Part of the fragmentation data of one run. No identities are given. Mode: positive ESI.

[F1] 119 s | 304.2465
**TALL (> 50 %)** 287.134
**MEDIUM (15–50 %)** 215.154, 245.195, 259.146, 260.876, 269.089, 286.164
**SHORT (≤ 15 %)** 107.097, 114.102, 150.181, 153.119, 227.160, 235.121, 240.171, 241.214, 249.985, 258.158, 262.758, 268.199, 276.324

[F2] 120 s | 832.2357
**TALL (> 50 %)** 355.089
**MEDIUM (15–50 %)** 503.047
**SHORT (≤ 15 %)** 221.118, 280.973, 281.781, 325.184, 341.057, 428.881, 517.399, 577.229, 711.821, 772.722, 786.957, 813.674, 815.320

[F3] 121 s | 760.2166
**TALL (> 50 %)** 281.080, 282.058, 283.058, 505.128
**MEDIUM (15–50 %)** 341.051, 355.178, 371.267, 429.049, 430.136, 431.010, 504.135
**SHORT (≤ 15 %)** 220.857, 329.023, 417.196, 582.577, 604.590, 700.614, 713.051, 715.899, 716.537, 741.842, 743.340

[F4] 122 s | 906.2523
**TALL (> 50 %)** 355.117, 429.077
**MEDIUM (15–50 %)** 340.973, 884.418, 888.866
**SHORT (≤ 15 %)** 222.893, 250.835, 266.901, 280.989, 342.687, 503.364, 651.203, 815.777

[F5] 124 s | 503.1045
**TALL (> 50 %)** 281.030, 442.823, 484.866
**MEDIUM (15–50 %)** 151.135, 265.195, 341.033, 415.023, 416.851, 420.476, 421.705, 440.372, 441.475, 444.453, 454.785, 470.912, 473.744, 482.748, 485.772
**SHORT (≤ 15 %)** 297.102, 320.847, 415.858, 418.120

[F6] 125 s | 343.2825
**TALL (> 50 %)** 231.162, 325.033, 326.059
**MEDIUM (15–50 %)** 119.091, 230.252, 240.794, 243.041, 282.078, 283.084, 285.103, 287.134, 302.048
**SHORT (≤ 15 %)** 124.916, 145.186, 173.003, 201.100, 259.931, 270.018, 272.104, 302.770, 317.859, 327.036

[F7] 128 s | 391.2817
**TALL (> 50 %)** 148.963, 279.117
**MEDIUM (15–50 %)** 113.045, 167.018, 261.068
**SHORT (≤ 15 %)** 227.788, 328.808, 331.154, 373.004, 374.190

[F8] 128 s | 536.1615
**TALL (> 50 %)** 299.060
**MEDIUM (15–50 %)** 149.044, 167.054, 281.049, 344.974, 359.026, 415.034
**SHORT (≤ 15 %)** 221.083, 223.062, 225.042, 239.093, 283.030, 326.963, 341.016, 355.068, 503.104

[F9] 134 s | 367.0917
**TALL (> 50 %)** 308.896
**MEDIUM (15–50 %)** 349.156
**SHORT (≤ 15 %)** 116.859, 127.088, 175.118, 205.176, 216.939, 223.135, 233.086, 249.047, 267.224, 284.960, 293.026, 307.263, 323.747, 325.934, 326.841, 331.170, 335.046, 340.133, 341.014, 349.969

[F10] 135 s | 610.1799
**TALL (> 50 %)** 355.068
**MEDIUM (15–50 %)** 149.044, 221.083, 239.093, 285.008, 299.060
**SHORT (≤ 15 %)** 167.054, 225.042, 266.997, 268.975, 281.049, 339.039, 344.974, 359.028, 373.079, 400.982, 415.034, 418.992, 489.057

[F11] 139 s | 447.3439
**TALL (> 50 %)** 141.104, 289.044, 431.042
**MEDIUM (15–50 %)** 85.083, 307.119
**SHORT (≤ 15 %)** 99.127, 149.049, 155.039, 167.030, 199.158, 201.106, 258.316, 290.229, 303.180, 343.908, 365.152, 372.698, 386.924, 388.274, 390.182, 398.774, 430.278

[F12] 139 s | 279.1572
**TALL (> 50 %)** 198.895
**MEDIUM (15–50 %)** 124.112, 149.022, 164.141, 236.209
**SHORT (≤ 15 %)** 91.094, 102.135, 158.905, 194.003, 216.904, 222.195

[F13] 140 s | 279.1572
**TALL (> 50 %)** 205.016
**MEDIUM (15–50 %)** 149.109, 207.119, 261.125
**SHORT (≤ 15 %)** 113.092, 124.035, 164.139, 166.992, 189.172, 193.055, 203.111, 215.062, 219.095, 222.257, 223.124, 236.299, 237.128, 237.876, 243.177, 244.192, 247.025, 262.124

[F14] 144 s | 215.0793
**TALL (> 50 %)** 172.943, 215.076
**MEDIUM (15–50 %)** 103.071, 129.109, 160.815, 173.014, 183.164, 195.003, 197.128

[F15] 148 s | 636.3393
**TALL (> 50 %)** 619.272
**MEDIUM (15–50 %)** 573.231
**SHORT (≤ 15 %)** 191.036, 235.040, 279.058, 323.106, 346.705, 367.210, 377.170, 385.148, 411.124, 455.209, 480.943, 515.305, 517.243, 543.315, 555.664, 561.366, 601.285, 602.273, 620.197, 624.029

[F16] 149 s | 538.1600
**TALL (> 50 %)** 149.044, 283.047, 299.060, 301.057
**MEDIUM (15–50 %)** 151.040, 167.054, 281.049, 282.051, 300.060, 344.973, 346.972, 361.024, 417.034
**SHORT (≤ 15 %)** 150.043, 168.055, 169.051, 221.083, 223.065, 225.050, 343.022, 345.974, 481.265

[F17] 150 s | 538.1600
**TALL (> 50 %)** 521.004
**MEDIUM (15–50 %)** 505.093
**SHORT (≤ 15 %)** 281.033, 281.949, 283.027, 375.089, 431.162, 457.277, 475.189, 478.428, 493.120, 522.011

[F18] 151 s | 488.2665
**TALL (> 50 %)** 432.221
**MEDIUM (15–50 %)** 431.249, 443.182
**SHORT (≤ 15 %)** 233.797, 235.074, 279.134, 323.306, 337.170, 367.217, 375.112, 376.249, 381.214, 397.296, 407.229, 425.209, 433.062, 466.280, 470.329, 471.289, 479.941

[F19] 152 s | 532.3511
**TALL (> 50 %)** 375.170, 431.232
**MEDIUM (15–50 %)** 487.294
**SHORT (≤ 15 %)** 319.108, 532.352

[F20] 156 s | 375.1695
**TALL (> 50 %)** 263.045, 319.107, 375.170

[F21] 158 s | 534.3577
**TALL (> 50 %)** 489.288, 517.266
**MEDIUM (15–50 %)** 433.219, 488.303
**SHORT (≤ 15 %)** 432.235, 471.307, 490.207, 499.266, 516.386, 518.028

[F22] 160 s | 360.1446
**TALL (> 50 %)** 202.976
**MEDIUM (15–50 %)** 315.048
**SHORT (≤ 15 %)** 91.115, 204.056, 245.058, 279.152, 297.166, 314.270, 316.141, 325.188, 328.256, 342.171, 343.059, 343.986

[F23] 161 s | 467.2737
**TALL (> 50 %)** 450.111
**MEDIUM (15–50 %)** 422.293, 449.169, 458.562
**SHORT (≤ 15 %)** 227.027, 299.080, 313.345, 352.272, 355.305, 385.195, 403.270, 404.218, 405.928, 411.048, 412.085, 421.299, 423.016, 431.307, 435.128, 439.734, 456.044, 459.349

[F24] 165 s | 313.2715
**TALL (> 50 %)** 239.212, 257.306, 295.117
**MEDIUM (15–50 %)** 83.118, 109.081, 123.150, 251.226, 267.175, 296.066
**SHORT (≤ 15 %)** 81.079, 97.067, 133.093, 145.135, 207.132, 210.131, 213.098, 225.098, 254.134, 268.200, 269.107, 277.220, 285.162

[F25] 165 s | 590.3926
**TALL (> 50 %)** 527.365, 545.326, 572.383, 573.260
**MEDIUM (15–50 %)** 425.501, 465.132, 466.079, 467.338, 480.933, 487.334, 499.353, 506.163, 509.310, 546.246, 554.333, 555.308, 570.882, 575.142, 578.890, 582.088
**SHORT (≤ 15 %)** 456.725, 526.689

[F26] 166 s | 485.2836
**TALL (> 50 %)** 467.346
**MEDIUM (15–50 %)** 422.350, 429.098, 440.272, 468.302, 477.074
**SHORT (≤ 15 %)** 164.931, 275.192, 344.761, 355.184, 387.211, 394.148, 401.227, 411.190, 421.295, 423.264, 425.206, 427.193, 439.278, 441.188, 449.217, 455.964

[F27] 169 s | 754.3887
**TALL (> 50 %)** 737.495
**MEDIUM (15–50 %)** 268.140, 719.448, 736.665
**SHORT (≤ 15 %)** 175.056, 353.224, 397.214, 398.732, 411.236, 455.359, 481.227, 499.467, 527.275, 543.524, 557.320, 570.050, 578.429, 587.328, 691.556, 693.142, 722.290, 738.358

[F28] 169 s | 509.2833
**TALL (> 50 %)** 393.083
**MEDIUM (15–50 %)** 337.272, 453.215
**SHORT (≤ 15 %)** 98.970, 126.963, 133.085, 152.882, 249.248, 263.095, 288.012, 337.021, 491.328, 491.804

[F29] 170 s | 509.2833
**TALL (> 50 %)** 337.222, 449.087
**MEDIUM (15–50 %)** 473.326, 491.263, 492.221
**SHORT (≤ 15 %)** 285.110, 298.959, 329.371, 365.139, 387.225, 417.247, 434.228, 445.503, 446.325, 453.189, 463.329, 464.140, 472.365, 474.127, 477.354, 481.388, 497.558

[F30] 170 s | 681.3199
**TALL (> 50 %)** 195.035
**MEDIUM (15–50 %)** 116.967
**SHORT (≤ 15 %)** 91.109, 121.844, 133.086, 353.745, 372.282, 404.902, 413.720, 414.476, 416.490, 516.216, 532.618, 585.391, 618.013, 632.219, 649.466

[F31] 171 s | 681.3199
**TALL (> 50 %)** 194.985, 636.339
**MEDIUM (15–50 %)** 663.405, 664.388
**SHORT (≤ 15 %)** 374.237, 385.216, 478.286, 481.460, 509.473, 510.943, 530.744, 538.396, 556.387, 605.650, 618.307, 619.346, 635.536, 637.431, 639.566, 646.315, 649.329, 666.119

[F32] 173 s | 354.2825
**TALL (> 50 %)** 103.040, 175.020
**MEDIUM (15–50 %)** 337.235
**SHORT (≤ 15 %)** 119.064, 163.144, 309.228, 318.208, 336.292

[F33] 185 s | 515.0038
**TALL (> 50 %)** 186.994, 268.997
**MEDIUM (15–50 %)** 104.992

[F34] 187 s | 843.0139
**TALL (> 50 %)** 678.957
**MEDIUM (15–50 %)** 514.947, 760.925
**SHORT (≤ 15 %)** 432.993, 596.987, 677.766, 679.905, 759.677

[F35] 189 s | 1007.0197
**TALL (> 50 %)** 842.907
**MEDIUM (15–50 %)** 925.021
**SHORT (≤ 15 %)** 679.077, 760.908, 834.955, 841.147, 843.950, 908.958, 924.222, 962.786, 977.704, 984.968

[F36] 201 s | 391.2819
**TALL (> 50 %)** 148.948, 279.058
**MEDIUM (15–50 %)** 113.046, 167.010, 261.098
**SHORT (≤ 15 %)** 71.073, 250.979, 279.930, 292.840, 308.891

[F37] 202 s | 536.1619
**TALL (> 50 %)** 299.060
**MEDIUM (15–50 %)** 149.044, 281.049, 359.026, 415.034
**SHORT (≤ 15 %)** 167.054, 176.875, 221.083, 223.062, 225.041, 239.093, 283.027, 297.079, 326.965, 341.015, 344.974, 355.065, 503.104

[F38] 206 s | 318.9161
**TALL (> 50 %)** 236.886, 301.092
**MEDIUM (15–50 %)** 104.025, 177.046, 208.930, 220.869, 247.241, 258.900, 262.072, 274.983, 302.220
**SHORT (≤ 15 %)** 105.087, 149.024, 152.013, 189.228, 191.104, 197.229, 207.000, 218.897, 234.984, 276.138, 283.342

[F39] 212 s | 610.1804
**TALL (> 50 %)** 355.068
**MEDIUM (15–50 %)** 149.044, 221.083, 239.093, 285.008, 299.060
**SHORT (≤ 15 %)** 133.085, 134.087, 167.054, 176.876, 177.112, 225.042, 268.978, 281.050, 339.040, 344.975, 373.079, 400.981, 415.035, 418.993, 489.051

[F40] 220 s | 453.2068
**TALL (> 50 %)** 435.272, 444.440
**MEDIUM (15–50 %)** 436.083, 445.450
**SHORT (≤ 15 %)** 206.894, 286.862, 300.325, 323.041, 343.292, 352.880, 357.237, 364.245, 367.019, 368.784, 374.951, 390.297, 394.124, 397.120, 409.007, 421.081, 423.186, 426.973

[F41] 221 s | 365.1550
**TALL (> 50 %)** 347.147, 356.184
**MEDIUM (15–50 %)** 305.057, 311.261, 333.009, 347.978, 356.822
**SHORT (≤ 15 %)** 121.929, 129.109, 161.180, 167.056, 218.929, 221.992, 229.067, 236.193, 238.042, 253.067, 262.218, 293.103, 302.275, 315.121, 321.131

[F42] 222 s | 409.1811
**TALL (> 50 %)** 391.083, 392.072, 400.417
**MEDIUM (15–50 %)** 346.294, 364.229, 388.339
**SHORT (≤ 15 %)** 191.026, 208.979, 223.130, 241.143, 251.040, 304.112, 326.908, 332.097, 348.753, 366.168, 376.173, 379.271, 379.983, 380.739, 381.841, 401.164

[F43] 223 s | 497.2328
**TALL (> 50 %)** 488.459
**MEDIUM (15–50 %)** 437.109, 453.054, 479.146, 480.213
**SHORT (≤ 15 %)** 163.865, 292.214, 301.874, 303.178, 315.268, 355.034, 357.010, 377.106, 384.309, 431.765, 452.310, 456.854, 461.144, 464.800, 471.021, 475.766, 480.902

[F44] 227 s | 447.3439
**TALL (> 50 %)** 141.166, 289.157, 431.071
**MEDIUM (15–50 %)** 99.046, 307.135
**SHORT (≤ 15 %)** 142.024, 148.932, 232.989, 241.183, 243.144, 275.197, 288.206, 311.348, 342.987, 344.180, 359.194, 385.365, 387.054, 389.208, 402.939, 429.043, 430.253

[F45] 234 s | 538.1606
**TALL (> 50 %)** 149.044, 299.060, 301.058, 417.033
**MEDIUM (15–50 %)** 151.041, 167.055, 281.050, 282.051, 283.047, 300.060, 346.972, 361.025
**SHORT (≤ 15 %)** 150.043, 169.050, 221.083, 223.064, 225.046, 343.016, 344.974, 345.974, 415.035, 416.033

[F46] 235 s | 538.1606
**TALL (> 50 %)** 521.104
**MEDIUM (15–50 %)** 505.012
**SHORT (≤ 15 %)** 184.090, 280.961, 282.034, 282.953, 452.966, 457.014, 493.282, 494.025, 505.863, 507.228, 508.926, 519.888, 522.085, 527.153

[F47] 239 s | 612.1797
**TALL (> 50 %)** 355.002, 356.004, 357.013
**MEDIUM (15–50 %)** 329.209, 384.999, 579.236, 587.385
**SHORT (≤ 15 %)** 220.986, 223.086, 281.017, 306.940, 373.130, 420.186, 434.120, 454.313, 469.393, 472.198, 531.706, 548.422, 595.270, 599.951, 603.915

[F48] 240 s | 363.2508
**TALL (> 50 %)** 247.121
**MEDIUM (15–50 %)** 149.048, 265.111, 344.938
**SHORT (≤ 15 %)** 165.017, 201.092, 222.742, 239.208, 241.035, 258.103, 287.049, 294.134, 299.348, 300.226, 305.294, 307.828, 317.802, 318.920, 328.984, 345.968, 347.226, 354.182

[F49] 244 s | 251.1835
**TALL (> 50 %)** 117.038, 175.076, 233.183
**MEDIUM (15–50 %)** 59.084, 191.141, 234.132
**SHORT (≤ 15 %)** 99.037, 120.057, 123.053, 135.106, 140.092, 146.078, 153.161, 154.045, 180.128, 192.154, 193.112, 195.134, 206.095, 215.158, 223.161, 235.094

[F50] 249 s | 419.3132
**TALL (> 50 %)** 127.023, 275.072, 293.175, 401.099
**MEDIUM (15–50 %)** 309.164, 361.216, 401.939, 408.892
**SHORT (≤ 15 %)** 224.171, 276.303, 316.170, 319.002, 324.968, 334.920, 338.240, 344.975, 363.703, 374.088, 374.911, 376.357, 377.145, 387.410

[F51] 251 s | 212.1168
**TALL (> 50 %)** 180.123
**MEDIUM (15–50 %)** 194.191
**SHORT (≤ 15 %)** 94.110, 99.012, 110.078, 113.152, 126.134, 128.091, 136.049, 139.040, 141.061, 149.125, 151.125, 152.082, 153.100, 166.196, 169.960, 176.012, 182.126, 195.234

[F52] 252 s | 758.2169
**TALL (> 50 %)** 281.000, 503.083
**MEDIUM (15–50 %)** 355.061, 429.087
**SHORT (≤ 15 %)** 265.081, 267.082, 282.201, 295.142, 299.020, 327.113, 340.987, 383.657, 399.344, 453.353, 597.235, 648.815, 700.337, 711.227, 713.346, 722.148, 741.059, 745.393

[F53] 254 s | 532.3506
**TALL (> 50 %)** 487.328
**MEDIUM (15–50 %)** 431.203, 515.107
**SHORT (≤ 15 %)** 198.169, 369.020, 397.190, 419.297, 432.120, 451.036, 458.979, 463.951, 466.756, 469.315, 471.705, 472.801, 474.795, 478.291, 484.526, 488.334, 489.024, 514.052, 523.856

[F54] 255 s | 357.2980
**TALL (> 50 %)** 115.006, 245.139, 338.919
**MEDIUM (15–50 %)** 113.121, 133.068, 227.189, 297.116, 340.038
**SHORT (≤ 15 %)** 180.863, 210.205, 245.785, 254.204, 269.090, 274.928, 279.050, 298.943, 311.380, 312.264, 313.173, 316.143, 321.217, 325.162

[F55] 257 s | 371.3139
**TALL (> 50 %)** 259.143
**MEDIUM (15–50 %)** 129.062, 147.113, 241.098, 355.163
**SHORT (≤ 15 %)** 111.073, 199.154, 227.212, 257.310, 265.023, 268.300, 296.286, 308.158, 311.103, 312.199, 313.197, 325.172, 326.102, 326.822, 340.331, 353.200, 354.141

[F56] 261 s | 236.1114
**TALL (> 50 %)** 159.009
**MEDIUM (15–50 %)** 218.172
**SHORT (≤ 15 %)** 83.078, 124.061, 126.100, 134.107, 146.119, 153.062, 165.061, 174.161, 179.176, 183.216, 189.173, 194.979, 207.083, 208.191, 217.173, 219.014

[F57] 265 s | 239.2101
**TALL (> 50 %)** 221.173
**MEDIUM (15–50 %)** 182.165, 191.035, 222.268
**SHORT (≤ 15 %)** 124.145, 133.087, 137.943, 151.114, 154.098, 163.185, 164.126, 169.177, 177.079, 178.140, 179.073, 181.129, 193.116, 194.196, 195.064, 196.147, 203.092, 211.247

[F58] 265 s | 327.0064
**TALL (> 50 %)** 98.984
**MEDIUM (15–50 %)** 174.991
**SHORT (≤ 15 %)** 128.953, 141.945, 144.927, 181.080, 181.879, 183.100, 184.886, 205.011, 218.894, 233.031, 244.932, 250.997, 267.124, 315.735

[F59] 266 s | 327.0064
**TALL (> 50 %)** 250.968
**SHORT (≤ 15 %)** 99.098, 123.076, 169.161, 175.082, 181.147, 184.181, 197.076, 244.958, 253.052, 254.156, 265.108, 267.239, 270.265, 271.237, 282.193, 283.140, 285.232, 295.211, 308.340, 309.289, 310.358

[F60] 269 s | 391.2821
**TALL (> 50 %)** 148.932, 279.063
**MEDIUM (15–50 %)** 113.116, 166.969, 261.083
**SHORT (≤ 15 %)** 71.083, 161.067, 245.091, 279.906, 293.128, 306.878, 327.334, 333.294, 346.262, 356.224, 373.102, 373.974

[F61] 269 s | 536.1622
**TALL (> 50 %)** 299.060
**MEDIUM (15–50 %)** 149.044, 167.055, 281.049, 344.974, 359.026, 415.034
**SHORT (≤ 15 %)** 221.083, 223.062, 225.041, 239.093, 283.028, 297.081, 326.966, 341.016, 355.069, 503.104

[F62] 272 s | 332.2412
**TALL (> 50 %)** 315.212
**MEDIUM (15–50 %)** 221.167, 255.004, 270.194, 287.094, 297.216, 303.216, 316.162
**SHORT (≤ 15 %)** 178.032, 181.147, 193.197, 205.061, 227.172, 235.281, 250.955, 256.116, 271.259, 273.211, 274.136, 288.214, 290.215, 305.199

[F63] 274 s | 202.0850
**TALL (> 50 %)** 159.995
**MEDIUM (15–50 %)** 161.047, 184.071, 185.125
**SHORT (≤ 15 %)** 97.084, 99.979, 103.106, 127.023, 144.112, 144.932, 156.075, 170.034

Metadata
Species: Mus musculus
Method: LC-MS/MS lipidomics, HSS T3 column, Velos Orbitrap, positive mode
Strain: C57BL/6J
Material: lung
Dataset: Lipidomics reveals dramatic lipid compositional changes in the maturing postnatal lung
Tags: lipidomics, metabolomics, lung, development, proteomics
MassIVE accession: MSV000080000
